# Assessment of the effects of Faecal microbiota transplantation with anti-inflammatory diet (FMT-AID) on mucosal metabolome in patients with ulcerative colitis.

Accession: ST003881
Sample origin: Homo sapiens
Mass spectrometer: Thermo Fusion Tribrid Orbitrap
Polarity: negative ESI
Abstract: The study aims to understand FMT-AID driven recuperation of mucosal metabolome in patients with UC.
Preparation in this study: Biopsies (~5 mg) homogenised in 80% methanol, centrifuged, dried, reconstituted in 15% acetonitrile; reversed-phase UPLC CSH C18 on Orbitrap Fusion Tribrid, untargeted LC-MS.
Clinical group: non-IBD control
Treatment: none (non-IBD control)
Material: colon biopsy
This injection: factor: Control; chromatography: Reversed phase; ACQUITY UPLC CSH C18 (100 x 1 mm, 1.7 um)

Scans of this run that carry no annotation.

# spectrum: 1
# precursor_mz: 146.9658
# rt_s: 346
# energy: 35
M/Z	RelativeIntensity
56.997	7
61.988	100
89.024	9
90.952	8
100.933	10
102.931	36
END

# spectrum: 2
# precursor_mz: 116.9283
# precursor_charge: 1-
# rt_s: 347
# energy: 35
M/Z	RelativeIntensity
73.029	1
99.925	91
100.926	3
116.928	100
END

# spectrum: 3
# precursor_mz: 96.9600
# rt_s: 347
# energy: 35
M/Z	RelativeIntensity
61.047	1
78.959	83
79.957	39
96.960	100
END

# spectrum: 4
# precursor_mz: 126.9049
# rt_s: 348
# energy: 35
M/Z	RelativeIntensity
78.788	17
83.178	19
89.028	19
126.905	100
END

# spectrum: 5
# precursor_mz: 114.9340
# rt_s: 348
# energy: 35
M/Z	RelativeIntensity
60.693	7
63.415	8
64.186	8
64.408	7
66.481	7
82.700	8
84.195	7
84.942	7
97.931	100
114.934	93
END

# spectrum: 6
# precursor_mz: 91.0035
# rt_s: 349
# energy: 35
M/Z	RelativeIntensity
50.307	98
50.402	87
51.660	78
57.818	91
65.356	90
72.943	91
75.297	100
81.662	99
END

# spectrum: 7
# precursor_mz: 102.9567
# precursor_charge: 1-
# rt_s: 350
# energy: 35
M/Z	RelativeIntensity
56.698	90
65.331	94
70.238	95
74.371	100
END

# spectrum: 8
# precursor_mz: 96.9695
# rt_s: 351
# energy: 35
M/Z	RelativeIntensity
75.978	1
78.959	100
79.957	52
END

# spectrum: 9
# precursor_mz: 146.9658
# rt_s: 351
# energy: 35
M/Z	RelativeIntensity
50.976	9
56.070	7
60.011	9
61.988	100
102.932	42
102.948	10
137.855	8
END

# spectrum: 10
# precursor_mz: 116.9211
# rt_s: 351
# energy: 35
M/Z	RelativeIntensity
73.029	2
99.925	100
100.926	3
END

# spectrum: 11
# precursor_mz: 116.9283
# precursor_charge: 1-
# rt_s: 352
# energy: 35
M/Z	RelativeIntensity
73.029	2
99.925	93
100.925	3
116.928	100
END

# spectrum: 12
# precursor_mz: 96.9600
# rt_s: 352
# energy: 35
M/Z	RelativeIntensity
52.621	1
56.831	1
78.959	81
79.957	38
90.440	1
96.960	100
END

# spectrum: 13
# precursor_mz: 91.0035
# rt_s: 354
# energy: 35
M/Z	RelativeIntensity
52.099	92
58.153	77
59.456	87
60.899	91
63.092	82
68.807	88
87.033	100
89.380	86
END

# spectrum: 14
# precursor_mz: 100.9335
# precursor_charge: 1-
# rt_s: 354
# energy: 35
M/Z	RelativeIntensity
50.512	87
52.998	82
55.911	92
56.521	90
58.948	100
71.543	93
74.431	78
75.471	93
87.168	92
97.333	86
END

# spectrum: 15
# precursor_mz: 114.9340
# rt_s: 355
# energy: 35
M/Z	RelativeIntensity
50.509	7
53.129	8
56.501	7
57.481	7
68.578	7
76.572	9
79.621	7
97.931	100
114.934	94
END

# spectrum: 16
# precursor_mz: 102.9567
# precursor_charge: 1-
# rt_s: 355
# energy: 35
M/Z	RelativeIntensity
50.507	94
72.470	89
72.577	100
END

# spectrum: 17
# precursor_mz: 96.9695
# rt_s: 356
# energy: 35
M/Z	RelativeIntensity
78.959	100
79.957	42
82.871	1
END

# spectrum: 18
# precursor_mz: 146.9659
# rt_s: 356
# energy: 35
M/Z	RelativeIntensity
61.988	100
100.925	10
100.933	15
102.932	51
102.937	11
102.948	28
108.985	9
118.029	10
END

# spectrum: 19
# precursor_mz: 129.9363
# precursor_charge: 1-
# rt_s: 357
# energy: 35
M/Z	RelativeIntensity
50.060	13
61.988	100
84.867	15
87.904	13
88.040	37
END

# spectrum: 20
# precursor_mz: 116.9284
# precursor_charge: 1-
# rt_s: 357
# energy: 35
M/Z	RelativeIntensity
73.029	2
99.925	100
100.926	3
116.928	94
END

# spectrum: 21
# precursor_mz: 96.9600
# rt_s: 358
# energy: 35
M/Z	RelativeIntensity
51.693	1
66.523	1
70.725	1
74.251	1
78.824	1
78.959	78
79.957	35
87.494	1
96.960	100
END

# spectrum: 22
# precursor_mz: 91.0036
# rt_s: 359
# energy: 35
M/Z	RelativeIntensity
50.040	100
56.220	96
END

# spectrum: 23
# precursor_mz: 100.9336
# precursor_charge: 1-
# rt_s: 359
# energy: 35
M/Z	RelativeIntensity
57.317	87
57.539	84
65.602	75
69.150	96
81.766	90
85.804	100
88.832	79
96.621	98
END

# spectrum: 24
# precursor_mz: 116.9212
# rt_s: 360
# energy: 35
M/Z	RelativeIntensity
73.029	2
99.925	100
100.926	3
END

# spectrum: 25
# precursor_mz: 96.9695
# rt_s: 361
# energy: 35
M/Z	RelativeIntensity
53.975	1
68.951	1
72.093	1
78.959	100
79.957	48
90.864	1
END

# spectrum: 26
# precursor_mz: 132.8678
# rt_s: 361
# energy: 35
M/Z	RelativeIntensity
59.041	4
78.958	7
83.930	4
96.969	9
99.925	13
100.933	57
101.924	5
102.932	18
102.938	4
115.920	100
125.863	4
126.105	4
132.867	45
END

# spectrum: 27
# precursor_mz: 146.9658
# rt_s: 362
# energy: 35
M/Z	RelativeIntensity
61.988	100
85.112	5
100.925	7
102.932	30
102.937	7
102.948	10
END

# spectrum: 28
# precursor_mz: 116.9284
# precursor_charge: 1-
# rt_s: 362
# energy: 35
M/Z	RelativeIntensity
73.029	2
99.925	100
100.925	3
116.928	96
END

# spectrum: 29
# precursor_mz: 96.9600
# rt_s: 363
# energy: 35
M/Z	RelativeIntensity
60.002	1
77.963	1
78.959	77
79.957	36
96.960	100
END

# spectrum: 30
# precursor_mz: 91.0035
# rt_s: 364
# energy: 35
M/Z	RelativeIntensity
69.839	91
72.730	100
END
